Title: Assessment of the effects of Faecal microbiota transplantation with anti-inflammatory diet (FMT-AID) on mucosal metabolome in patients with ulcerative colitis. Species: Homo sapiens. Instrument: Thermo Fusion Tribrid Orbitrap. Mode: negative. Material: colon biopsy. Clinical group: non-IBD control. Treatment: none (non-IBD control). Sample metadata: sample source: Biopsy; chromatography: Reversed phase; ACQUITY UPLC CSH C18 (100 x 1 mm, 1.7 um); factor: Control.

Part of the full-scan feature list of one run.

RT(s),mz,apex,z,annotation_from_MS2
132,361.0890,1.3e5,1,
134,214.0218,2.0e5,1,C5H4N5O5-
136,151.0260,8.7e6,1,
136,89.0243,2.7e6,-,
136,116.9284,9.9e5,-,
136,219.0136,2.6e5,1,
136,303.0597,1.2e5,1,C10H7N8O4-
138,395.0958,2.3e5,1,
141,350.1094,6.9e5,-,C13H20NO10-
143,372.1050,1.5e5,1,
145,248.0541,1.6e5,1,
145,180.0666,1.2e5,-,
146,89.0243,2.7e6,-,
146,96.9599,1.3e6,-,
150,130.0508,6.4e5,1,C5H8NO3-
150,189.0404,1.2e5,1,C7H9O6-
152,374.1206,3.8e5,1,C14H20N3O9-
152,360.9982,2.0e5,1,
152,96.9695,1.9e5,-,
153,289.0679,7.5e6,1,
153,243.0624,6.2e6,1,
153,306.0580,2.8e6,1,
153,341.0298,6.6e5,1,
153,281.0362,4.2e5,1,
153,341.0388,1.8e5,-,
153,357.0553,1.3e5,1,
155,311.0498,4.6e5,1,
155,333.0941,2.6e5,1,C12H17N2O9-
155,319.0784,1.5e5,1,C11H15N2O9-
162,105.0192,1.7e5,-,C3H5O4-
169,89.0242,2.8e6,-,C3H5O3-
171,91.0035,4.7e6,-,
173,116.9284,1.1e6,-,
175,164.9474,1.6e5,-,
177,103.0399,4.7e5,1,C4H7O3-
177,207.9312,2.6e5,1,
178,146.9658,1.3e5,-,
180,96.9599,1.5e6,-,
180,75.0086,7.5e5,-,
182,91.0035,4.9e6,-,
184,116.9284,1.1e6,-,
191,91.0035,4.8e6,-,
191,611.1451,1.6e6,1,
191,633.1270,2.2e5,1,
198,91.0035,4.9e6,-,
198,89.0243,2.8e6,-,
200,320.0625,7.0e5,1,C11H14NO10-
201,116.9284,1.1e6,-,
203,302.0519,2.1e5,-,
207,267.0737,4.1e6,1,
207,282.0845,4.5e5,1,Guanosine; C10H13N5O5 [M-H]-
207,335.0611,3.4e5,1,
207,330.0693,2.4e5,1,
207,303.0504,1.5e5,1,
207,365.0410,1.3e5,1,
212,292.1403,4.3e5,1,
216,235.9262,4.3e5,-,
216,273.0730,2.2e5,1,
217,89.0243,2.6e6,-,
224,323.0287,1.3e5,-,
226,91.0035,4.9e6,-,
226,116.9284,1.2e6,-,
226,312.0951,4.8e5,1,
226,329.0853,1.6e5,1,
226,302.0663,1.6e5,1,
226,378.0978,1.5e5,1,
228,362.0509,5.9e5,1,
230,429.1265,1.3e5,1,
232,145.0505,1.3e5,-,
233,91.0035,4.7e6,-,
235,267.0737,1.1e7,1,
235,335.0611,6.7e5,1,
235,535.1544,5.0e5,1,C20H23N8O10-
235,365.0410,2.7e5,1,
235,303.0503,2.7e5,1,
235,451.1207,1.9e5,-,C16H23N2O13-
235,268.0709,1.4e5,1,
235,397.0315,1.2e5,1,
237,91.0035,4.7e6,-,
237,282.0845,1.4e6,1,
237,330.0693,4.1e5,1,
237,428.0883,1.9e5,1,
237,627.0862,1.2e5,1,
239,91.0035,4.7e6,-,
239,96.9599,1.1e6,-,
239,116.9284,1.0e6,-,
239,131.0348,4.7e5,1,
240,89.0242,2.6e6,-,C3H5O3-
240,346.0559,6.8e5,1,3'-AMP; C10H14N5O7P [M-H]-
242,160.0073,6.9e5,1,
244,447.1193,1.9e5,1,
246,96.9599,1.2e6,-,
248,251.0787,4.2e5,1,Deoxyinosine; C10H12N4O4 [M-H]-
248,429.1265,2.7e5,1,C16H21N4O10-
249,303.0835,2.2e5,1,C11H15N2O8-
249,320.0736,1.6e5,1,
249,257.0780,1.5e5,1,
251,96.9600,1.2e6,-,
253,89.0243,2.5e6,-,
253,96.9599,1.2e6,-,
253,548.1037,5.2e5,1,
255,91.0035,5.1e6,-,
255,392.1200,2.4e5,1,C15H22NO11-
256,112.9855,8.6e5,-,
256,365.1355,2.3e5,1,
258,96.9599,1.2e6,-,
258,117.0555,3.7e5,1,
262,116.9284,1.2e6,-,
262,112.9854,8.9e5,-,
262,117.9285,1.4e5,-,
262,308.9943,1.4e5,1,
264,91.0035,5.2e6,-,
264,283.0686,1.3e6,1,
264,164.0716,6.4e5,1,
264,232.0592,2.8e5,1,
264,294.0298,2.4e5,1,
264,474.0733,1.8e5,1,
267,571.1310,5.1e5,1,
267,587.1259,4.6e5,1,
267,296.1002,1.8e5,1,
269,298.0699,1.5e5,1,C9H17NO8P-
271,116.9284,1.1e6,-,
273,651.0975,2.1e5,1,
274,244.1191,2.2e5,1,C11H18NO5-
274,287.0886,1.5e5,1,
278,89.0243,2.4e6,-,
278,326.1247,1.3e6,1,
278,236.0929,1.6e5,1,
280,96.9599,1.1e6,-,
280,394.1121,1.5e5,1,
283,91.0035,5.2e6,-,
285,267.0736,4.6e5,1,C10H11N4O5-
285,187.1088,1.5e5,1,
285,296.1141,1.5e5,1,
289,89.0243,2.3e6,-,
290,91.0035,5.2e6,-,
296,91.0035,5.1e6,-,
296,218.1035,2.3e6,1,
296,267.0624,2.8e5,1,C11H11N2O6-
296,286.0910,1.8e5,-,C10H17NNaO7-
299,330.0767,3.3e5,1,C12H16N3O6S-
303,96.9599,1.1e6,-,
305,91.0035,5.4e6,-,
306,116.9284,1.1e6,-,
306,112.9855,1.0e6,-,
306,565.0480,1.7e5,-,Uridine diphosphate glucose; C15H24N2O17P2 [M-H]-
310,89.0243,2.2e6,-,
310,415.2313,1.3e5,1,C17H31N6O6-
312,112.9855,1.0e6,-,
312,176.0386,1.7e5,-,
313,91.0035,5.4e6,-,
313,89.0243,2.2e6,-,
315,117.0555,6.4e5,1,
317,96.9599,1.1e6,-,
321,89.0243,2.3e6,-,
321,145.0505,1.5e6,1,C6H9O4-
321,144.0665,3.2e5,1,
322,365.1355,1.7e5,1,C17H21N2O7-
324,203.0826,9.2e5,1,
324,271.0702,7.2e5,1,C12H12N2NaO4-
324,214.0486,2.8e5,-,C5H13NO6P-
324,333.0407,1.6e5,1,
324,339.0576,1.5e5,1,
326,278.1035,3.0e5,1,C14H16NO5-
328,91.0035,5.3e6,-,
328,116.9284,1.1e6,-,
331,240.9942,2.0e5,-,
331,227.1402,1.2e5,1,
333,181.0506,8.3e5,1,
335,208.0615,2.2e5,-,
337,91.0035,5.0e6,-,
338,190.0540,5.9e5,1,
340,89.0243,2.2e6,-,
342,91.0035,5.3e6,-,
342,116.9284,1.1e6,-,
342,112.9855,1.1e6,-,
342,96.9599,1.0e6,-,
344,203.0825,1.9e5,1,
345,190.0510,3.2e6,1,C10H8NO3-
345,253.0467,6.8e5,1,C10H9N2O6-
345,144.9233,1.8e5,-,
345,158.0822,1.5e5,1,
347,393.0764,1.2e5,1,C17H17N2O7S-
351,89.0243,2.1e6,-,
351,144.0454,2.4e5,-,
353,202.0180,7.0e5,1,C7H8NO4S-
354,416.2153,1.5e5,1,C17H30N5O7-
354,684.3038,1.2e5,1,C29H46N7O10S-
356,91.0035,5.1e6,-,
358,137.0243,1.2e6,1,C7H5O3-
360,112.9855,1.1e6,-,
360,138.0559,3.1e5,1,
360,259.1301,2.8e5,1,C11H19N2O5-
360,182.0458,1.4e5,1,C8H8NO4-
363,89.0243,2.0e6,-,
369,91.0035,5.2e6,-,
369,220.0650,2.8e5,1,
372,89.0243,2.1e6,-,
374,91.0035,5.3e6,-,
374,96.9599,9.9e5,-,
377,116.9284,1.1e6,-,
377,146.9658,2.2e5,-,
379,252.0879,2.6e5,1,C12H14NO5-
383,112.9855,1.2e6,-,
383,96.9599,9.8e5,-,
385,174.9560,1.1e6,-,
386,91.0035,5.4e6,1,
388,89.0243,2.1e6,-,
388,116.9284,1.1e6,-,
392,121.0293,1.0e6,1,
393,91.0035,5.2e6,-,
393,112.9855,1.2e6,-,
399,96.9599,8.9e5,-,
399,327.0723,2.3e5,1,C14H15O9-
401,402.1342,1.4e5,1,C16H24N3O7S-
402,91.0035,5.2e6,-,
404,159.0662,1.3e6,1,
404,188.0928,4.5e5,1,
406,116.9284,1.1e6,-,
406,96.9600,8.5e5,-,
411,91.0035,5.4e6,-,
411,89.0243,2.1e6,-,
411,259.1301,5.6e5,1,
415,91.0035,5.3e6,-,
418,96.9600,7.8e5,-,
418,242.9436,2.2e5,-,
420,91.0035,5.4e6,-,
422,112.9855,1.2e6,-,
424,89.0243,2.0e6,-,
425,241.1195,1.4e5,1,
427,165.0192,4.4e5,1,
429,91.0035,5.4e6,-,
429,112.9855,1.1e6,-,
431,158.0822,5.5e5,1,
431,221.9469,2.0e5,-,
438,89.0242,1.9e6,-,
445,208.0615,1.3e5,-,
445,180.9732,1.3e5,-,
447,131.0712,1.1e6,-,
448,116.9284,1.1e6,-,
448,192.0666,6.3e5,1,C10H10NO3-
450,91.0035,5.4e6,-,
450,186.1135,1.2e5,1,
452,329.1243,4.0e5,1,C15H21O8-
456,165.0556,7.4e5,1,
456,224.0565,1.7e5,-,
457,323.1250,2.7e5,1,
457,204.0666,1.9e5,-,C11H10NO3-
459,91.0035,5.1e6,-,
459,112.9854,1.2e6,-,
461,129.0556,2.1e5,1,
461,206.0823,1.5e5,-,N-acetylphenylalanine; C11H13NO3 [M-H]-
463,91.0035,5.2e6,-,
464,183.0662,1.1e6,1,C9H11O4-
466,144.0453,6.0e5,1,
468,173.0818,3.8e6,1,Suberic acid; C8H14O4 [M-H]-
468,202.1084,1.6e6,1,C9H16NO4-
468,195.0638,3.3e5,-,
473,357.1093,4.0e5,1,C18H17N2O6-
475,91.0035,5.1e6,-,
475,116.9283,1.1e6,-,
475,216.0666,1.2e5,-,
479,89.0243,1.5e6,-,
479,236.0929,8.7e5,1,N-lactoyl-phenylalanine; C12H15NO4 [M-H]-
480,171.0662,1.0e6,1,C8H11O4-
480,175.0975,2.6e5,1,
482,91.0035,5.2e6,-,
484,116.9284,1.1e6,-,
484,100.9334,7.5e5,-,
484,151.0399,2.5e5,1,
489,91.0035,4.7e6,-,
489,343.1400,4.7e6,1,C16H23O8-
489,112.9855,1.1e6,-,
489,130.9441,8.1e5,-,
489,333.1112,4.5e5,1,
489,261.1345,3.8e5,1,C12H21O6-
491,297.1345,6.4e5,1,C15H21O6-
491,200.0928,3.9e5,1,C9H14NO4-
491,173.0819,3.4e5,1,C8H13O4-
493,112.9854,1.1e6,-,
495,91.0035,5.0e6,-,
495,286.1120,1.2e5,-,
496,234.0773,3.0e5,1,C12H12NO4-
498,91.0035,5.0e6,-,
500,89.0243,1.5e6,-,
502,91.0035,4.9e6,-,
502,137.0243,6.3e5,1,C7H5O3-
502,355.1036,6.1e5,1,C16H19O9-
504,187.0976,5.6e6,1,Azelaic acid; C9H16O4 [M-H]-
504,209.0795,4.5e5,1,
505,115.9205,8.7e5,-,
505,172.9913,1.5e5,-,C6H5O4S-
505,213.0745,1.3e5,-,
505,146.0902,1.3e5,-,
507,130.9440,9.3e5,-,
507,359.1250,5.9e5,1,C18H19N2O6-
507,171.1026,1.7e5,1,
509,227.1289,1.3e5,1,
511,91.0035,4.9e6,-,
512,91.0035,4.7e6,-,
514,89.0243,1.3e6,-,
514,116.9283,1.0e6,-,
514,100.9335,8.9e5,-,
514,317.1508,1.9e5,1,
514,232.0594,1.8e5,-,
518,115.9205,9.3e5,-,
521,178.0509,3.0e5,-,C9H8NO3-
523,91.0035,5.1e6,-,
523,159.1026,3.3e5,1,C8H15O3-
525,100.9334,9.5e5,-,
525,163.0400,2.2e5,-,C9H7O3-
527,230.9970,4.5e5,-,C8H7O6S-
528,201.1132,1.1e6,1,Sebacic acid; C10H18O4 [M-H]-
528,405.1921,3.0e5,1,Cortisone; C21H28O5 [M+HCOO]-
530,130.9440,1.0e6,1,
532,112.9854,1.2e6,-,
532,115.9206,9.1e5,-,
534,294.9860,1.2e5,-,
536,91.0035,5.1e6,-,
536,313.1146,1.5e5,-,
539,130.9441,8.8e5,-,
539,159.1025,4.9e5,1,
544,200.0717,1.0e6,1,
544,179.0713,2.6e5,1,
544,462.2993,1.3e5,-,C23H45NO6P-
546,385.2234,2.0e5,1,C20H33O7-
546,251.0927,1.9e5,1,C13H15O5-
548,221.0820,2.4e5,1,
548,215.1289,1.5e5,1,C11H19O4-
548,325.1659,1.2e5,1,
552,91.0035,5.3e6,-,
552,429.2132,2.3e5,1,C21H33O9-
555,89.0243,1.2e6,-,
555,313.1196,6.4e5,1,C17H17N2O4-
555,242.1763,5.0e5,1,
557,91.0035,5.3e6,-,
557,193.0870,5.6e5,1,
559,253.1447,6.0e5,1,C14H21O4-
559,251.0926,3.6e5,1,
559,207.1027,2.9e5,1,
559,321.1321,1.6e5,1,C15H22NaO6-
562,351.2179,1.4e6,1,C20H31O5-
562,419.2053,4.5e5,1,
562,383.2441,2.5e5,1,C21H35O6-
562,269.1396,2.4e5,1,C14H21O5-
562,173.1182,2.1e5,1,C9H17O3-
564,429.2130,8.8e5,1,C21H33O9-
564,329.2335,4.9e5,1,
564,369.2284,4.0e5,1,C20H33O6-
564,309.1709,3.9e5,1,C17H25O5-
564,419.1847,1.2e5,1,
566,353.2334,4.6e5,1,C20H33O5-
568,367.2128,1.1e6,1,C20H31O6-
569,420.2505,2.8e7,1,C22H34N3O5-
569,374.2450,3.8e6,1,C21H32N3O3-
571,297.1197,2.8e5,-,
573,410.2219,3.7e5,1,
573,459.2024,3.2e5,-,
573,437.2405,1.7e5,1,
575,293.1761,7.7e6,1,
575,309.1709,1.5e6,1,C17H25O5-
575,130.9441,1.2e6,-,
575,239.1290,6.8e5,1,C13H19O4-
575,506.1963,3.9e5,1,
575,236.1055,3.2e5,-,
575,361.1634,3.0e5,1,
575,668.4284,3.0e5,1,
575,221.1547,1.9e5,-,
576,447.1661,2.1e5,1,
578,320.2232,3.1e5,1,C19H30NO3-
578,464.3146,1.5e5,1,
580,333.2073,1.7e6,1,
580,130.9440,1.4e6,-,
580,215.1289,4.6e5,1,C11H19O4-
580,243.1603,2.7e5,-,
582,395.2440,3.8e6,1,C22H35O6-
582,187.1339,1.0e6,1,C10H19O3-
582,431.2206,4.5e5,1,
582,462.2990,3.9e5,1,C23H45NO6P-
582,393.2284,3.2e5,1,C22H33O6-
582,441.2494,2.9e5,1,C23H37O8-
582,458.2397,1.4e5,-,
582,449.1737,1.3e5,-,
583,100.9334,1.2e6,-,
583,115.9205,1.2e6,-,
583,459.2025,5.2e5,1,
583,263.1654,2.1e5,1,
583,231.1603,2.0e5,-,
585,194.0822,2.9e5,-,
587,435.2502,2.0e7,1,C23H35N2O6-
587,351.2178,7.1e5,1,C20H31O5-
587,291.1603,3.0e5,1,C17H23O4-
587,507.2717,2.3e5,1,
587,503.2376,2.2e5,-,C24H36N2NaO8-
587,498.2458,1.3e5,-,
589,431.1844,8.5e5,1,
589,471.2267,8.2e5,1,C23H36ClN2O6-
591,464.3018,8.6e5,1,C26H42NO6-
591,433.2346,6.5e5,1,
591,267.1238,1.2e5,-,
